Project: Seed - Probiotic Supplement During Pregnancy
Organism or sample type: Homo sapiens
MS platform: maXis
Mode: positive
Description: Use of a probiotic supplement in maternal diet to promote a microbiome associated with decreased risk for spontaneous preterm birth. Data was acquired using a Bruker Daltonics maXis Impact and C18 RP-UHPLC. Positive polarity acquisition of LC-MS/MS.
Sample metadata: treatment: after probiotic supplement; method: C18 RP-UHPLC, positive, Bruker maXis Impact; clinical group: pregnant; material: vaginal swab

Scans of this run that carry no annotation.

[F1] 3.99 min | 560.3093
560.309:100 337.103:4 133.084:3 557.255:3 558.302:3 349.201:2

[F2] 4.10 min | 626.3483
623.032:100 624.034:26 626.350:17 541.009:13 478.991:4

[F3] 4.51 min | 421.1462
421.146:100 419.235:19

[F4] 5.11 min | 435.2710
435.268:100 433.254:21

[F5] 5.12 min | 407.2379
114.065:100 407.240:21 405.223:11 211.100:8 295.225:7 337.101:6 247.123:5

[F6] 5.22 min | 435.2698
435.270:100 433.253:15 417.256:5 114.067:4

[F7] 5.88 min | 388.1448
239.130:100 257.142:63 347.117:49 365.131:46 275.152:46 293.160:11 240.135:9 383.140:9 258.147:7 182.959:6 276.154:6 366.132:5 348.113:5

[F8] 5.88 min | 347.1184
239.131:100 257.141:90 275.151:71 347.121:30 258.147:13 240.135:6 164.953:6 257.095:4 182.960:4 146.945:4 293.157:4

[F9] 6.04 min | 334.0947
149.058:100 105.032:69 160.989:43 179.000:27 197.010:12 150.061:10 106.035:6 249.042:5 267.052:5 215.021:4

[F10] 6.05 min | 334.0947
149.058:100 105.032:84 160.989:49 179.000:30 197.010:17 150.061:9 249.042:6 215.023:6 106.035:5 267.053:5 161.993:4

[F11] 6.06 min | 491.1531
149.058:100 334.094:95 105.032:69 475.105:62 371.079:25 160.989:24 476.108:18 179.000:16 249.042:13 150.061:11 267.053:11 335.098:9 197.010:7 372.083:5 327.052:5 389.091:5 106.036:4 353.067:4 345.064:4

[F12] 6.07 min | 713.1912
399.074:100 337.103:42 400.078:22 417.084:20 338.106:18 371.079:11 267.053:6 149.059:5

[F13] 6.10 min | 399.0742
355.213:100 373.225:68 337.205:55 356.216:17 374.228:15 361.230:15 338.214:13 179.001:10 319.194:10 160.990:10 362.237:10 105.034:9 149.057:9 379.314:8 380.317:7 249.041:6 391.234:6 115.958:5 339.208:5 211.060:5 320.198:4 195.105:4 396.288:4 339.262:4 397.292:4 378.283:4

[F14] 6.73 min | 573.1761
573.176:100 233.077:10 451.142:3 381.098:3 365.135:3 149.058:2 371.172:2

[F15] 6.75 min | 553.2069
553.207:100 333.095:23 149.059:6 365.136:5 550.326:4 551.331:4 105.032:4

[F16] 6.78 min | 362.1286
105.032:100 163.075:58 160.990:28 179.001:17 243.098:14 106.036:12 197.010:10 164.077:7

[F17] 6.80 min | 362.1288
105.032:100 163.074:52 160.990:24 179.001:21 243.099:17 197.012:9 164.077:6 106.036:6 215.022:4

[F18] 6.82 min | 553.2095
553.208:100 333.094:41 431.168:21 551.322:10 551.654:9 551.576:5 334.097:4 432.172:4 365.142:3 177.115:3 105.031:2 163.074:2 427.095:2

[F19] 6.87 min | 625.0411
622.034:100 625.038:21 623.037:20 540.010:14 477.993:5

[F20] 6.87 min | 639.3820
639.380:100 637.708:6 637.378:5 343.224:4 337.205:3 338.208:2 177.112:2 89.060:2 133.085:2 595.688:2 371.168:2 595.354:2 366.138:2 636.437:2 365.147:1 319.197:1 355.219:1 144.077:1 320.203:1 321.206:1 247.205:1 291.230:1 495.262:1 121.062:1 596.352:1 165.087:1 166.091:1 610.031:1

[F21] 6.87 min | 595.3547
595.353:100 593.343:8 593.680:6 133.084:4 89.060:2 451.233:2 592.415:2 407.206:2 177.110:1 247.205:1 121.061:1 144.075:1 551.652:1 495.261:1 147.082:1 221.139:1 375.204:1 539.281:1 166.090:1 291.229:1 73.030:1 80.054:1 363.181:1 188.103:1 593.414:1

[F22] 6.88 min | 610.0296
610.028:100 608.355:6 608.022:6 133.085:2 177.111:2 121.063:2 607.438:2 89.058:2 451.228:2 166.090:2 247.205:1 495.261:1 606.444:1 147.079:1 124.079:1 607.377:1 327.189:1 287.146:1 165.090:1 291.232:1 144.075:1 581.015:1 581.666:1 463.271:1 343.225:1 407.205:1 566.665:1 243.121:1

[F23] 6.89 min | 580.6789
580.677:100 578.371:7 578.670:7 579.002:6 578.868:6 89.059:3 133.085:2 121.064:2 407.205:2 177.112:1 166.090:1 451.235:1 247.206:1 102.066:1 495.259:1 199.095:1 124.081:1 577.375:1 493.270:1 85.099:1 538.635:1 228.134:1 315.184:1 408.211:1 277.098:1

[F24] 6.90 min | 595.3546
595.353:100 593.347:8 593.682:5 133.086:3 89.059:3 177.113:1 121.064:1 166.093:1 233.073:1 495.256:1 451.228:1 553.288:1 291.238:1 247.204:1 144.076:1 551.995:1 221.141:1 407.212:1 155.064:1 149.097:1 566.661:1 188.102:1 552.323:1

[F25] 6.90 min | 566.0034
566.001:100 563.996:12 564.328:9 133.085:4 177.112:3 121.064:2 89.059:2 247.208:2 563.410:2 451.231:2 564.410:2 407.208:1 562.410:1 495.263:1 521.972:1 534.348:1 91.054:1 73.027:1 562.496:1 539.289:1 145.018:1 287.147:1 363.180:1 563.357:1 563.497:1 551.319:1 507.282:1

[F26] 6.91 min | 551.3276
551.325:100 549.654:13 549.319:11 133.085:4 121.065:3 407.205:2 144.076:2 451.236:2 495.267:2 89.058:2 124.080:2 177.112:2 199.093:2 463.259:1 166.089:1 102.066:1 507.286:1 419.235:1 287.149:1 87.043:1 225.128:1 441.241:1 184.074:1 496.265:1

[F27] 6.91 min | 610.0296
610.028:100 606.430:29 607.432:18 608.358:9 608.023:6 608.443:5 565.995:5 578.369:3 177.112:3 566.332:3 133.088:3 512.961:3 89.057:2 463.256:2 578.867:2 277.094:2 233.068:2 121.065:2 566.662:2 199.089:2 451.236:2 343.230:2 105.058:2 247.208:2 510.956:2 581.021:2 581.338:2 552.340:2

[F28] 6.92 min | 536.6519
536.650:100 534.343:20 534.644:16 534.845:12 534.981:12 133.086:5 121.063:3 177.112:3 407.204:2 89.059:2 247.207:2 271.153:2 73.029:2 287.149:2 233.070:2 463.249:2 419.228:2 507.295:2 495.260:2 451.230:2 165.090:1 277.095:1 214.119:1 315.175:1 515.780:1

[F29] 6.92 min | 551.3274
551.326:100 549.318:13 549.655:10 133.086:4 89.058:2 495.261:2 177.111:2 247.207:2 407.206:2 144.076:2 233.070:2 548.352:2 189.045:2 319.199:1 287.150:1 375.204:1 85.101:1 135.081:1 451.248:1 251.074:1 184.075:1 147.083:1 509.606:1 199.094:1 271.157:1 277.096:1

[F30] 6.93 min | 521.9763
521.974:100 520.304:18 519.968:17 519.380:10 133.085:5 89.059:4 184.073:4 271.154:4 121.064:3 233.071:3 407.206:3 495.257:3 155.071:2 189.041:2 507.280:2 427.228:2 339.289:2 177.113:2 419.230:2 165.090:2 515.280:2 451.237:2 520.383:2 247.211:2 490.315:2 287.149:2 507.787:1

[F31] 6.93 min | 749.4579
749.456:100 133.086:3 247.208:2 177.113:1 746.959:1 89.058:1 291.233:1 746.452:1 121.064:1 124.080:1 221.141:1 747.455:1

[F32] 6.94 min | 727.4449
727.442:100 133.085:2 89.059:1 177.112:1 247.205:1 724.431:1 121.064:1 724.935:1 291.234:1 124.080:1 87.045:1

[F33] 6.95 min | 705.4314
705.430:100 133.086:2 247.208:1 702.419:1 177.112:1 291.234:1 89.059:1 702.922:1 121.064:1 165.091:1

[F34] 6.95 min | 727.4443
727.443:100 133.085:2 247.206:1 724.432:1 89.060:1 177.112:1 724.937:1 144.076:1

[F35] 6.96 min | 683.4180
683.416:100 133.085:2 680.408:1 680.906:1 247.206:1 177.111:1 89.060:1 121.064:1 291.234:1 681.414:1 102.067:1 640.363:1

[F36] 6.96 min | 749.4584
749.456:100 683.417:2 683.915:2 746.947:2 133.084:2 705.941:1 89.060:1 121.066:1 746.439:1 705.430:1 177.111:1 291.233:1 747.457:1 657.444:1 639.382:1 684.422:1 407.201:1 102.066:1 221.138:1 706.423:1 451.239:1

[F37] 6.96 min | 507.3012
507.301:100 505.305:10 504.355:9 121.064:8 131.048:8 89.059:7 155.067:7 397.222:7 199.094:6 233.078:6 133.089:6 124.079:6 234.078:5 166.089:5 505.358:5 189.046:4

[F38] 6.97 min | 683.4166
683.415:100 133.087:1 680.408:1 247.206:1 89.059:1 680.908:1 121.063:1 681.416:1 640.371:1 177.112:1

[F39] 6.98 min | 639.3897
639.388:100 636.382:2 133.086:1 636.878:1 89.059:1 121.064:1 247.205:1

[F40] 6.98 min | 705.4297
705.429:100 639.386:2 133.084:2 702.414:1 247.208:1 702.922:1 639.895:1 703.423:1 102.066:1 365.134:1 291.231:1 144.071:1 640.397:1

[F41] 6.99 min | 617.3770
617.375:100 540.011:7 477.992:2 558.022:2 455.992:2 614.868:2 475.999:2 133.085:1 614.370:1 393.976:1 247.208:1 413.976:1 615.370:1 121.065:1 89.058:1 415.975:1 331.954:1 351.962:1 177.113:1 457.986:1 391.982:1 144.078:1

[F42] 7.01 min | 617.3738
617.373:100 540.008:19 558.022:6 477.991:6 393.974:5 455.987:4 475.996:4 337.106:4 331.953:3 415.973:3 413.982:2 614.367:2 121.065:2 351.956:1 615.358:1 133.085:1 614.868:1 341.265:1 289.941:1 614.703:1 457.983:1 247.205:1 615.036:1 165.090:1 291.936:1 309.953:1 269.935:1 395.968:1

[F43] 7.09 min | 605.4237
605.424:100 605.245:1

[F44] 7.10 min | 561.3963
561.397:100 385.181:1

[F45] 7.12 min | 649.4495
649.449:100 646.390:4 646.891:4 647.406:2 647.884:1 647.343:1 369.169:1 133.083:1 337.107:1 585.367:1

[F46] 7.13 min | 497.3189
497.319:100 495.309:6 89.058:6 494.310:6 133.084:6 379.158:5 433.192:5 415.185:4 477.299:4 397.171:3 385.179:2 478.296:2 102.065:1 494.806:1 177.110:1 124.081:1

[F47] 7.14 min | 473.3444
473.344:100 427.320:1

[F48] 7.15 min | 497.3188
497.317:100 494.813:3 495.308:2 379.159:2 133.085:2 494.311:2 477.290:2 415.183:2 89.058:1 397.170:1 433.192:1 233.070:1 177.111:1

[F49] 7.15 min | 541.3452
541.344:100 538.327:2 133.084:2 538.832:1 177.110:1 89.060:1 539.347:1 102.067:1 539.829:1 379.158:1 385.182:1 85.098:1

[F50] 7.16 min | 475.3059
473.344:100 475.305:56

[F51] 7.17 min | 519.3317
519.331:100 517.370:77
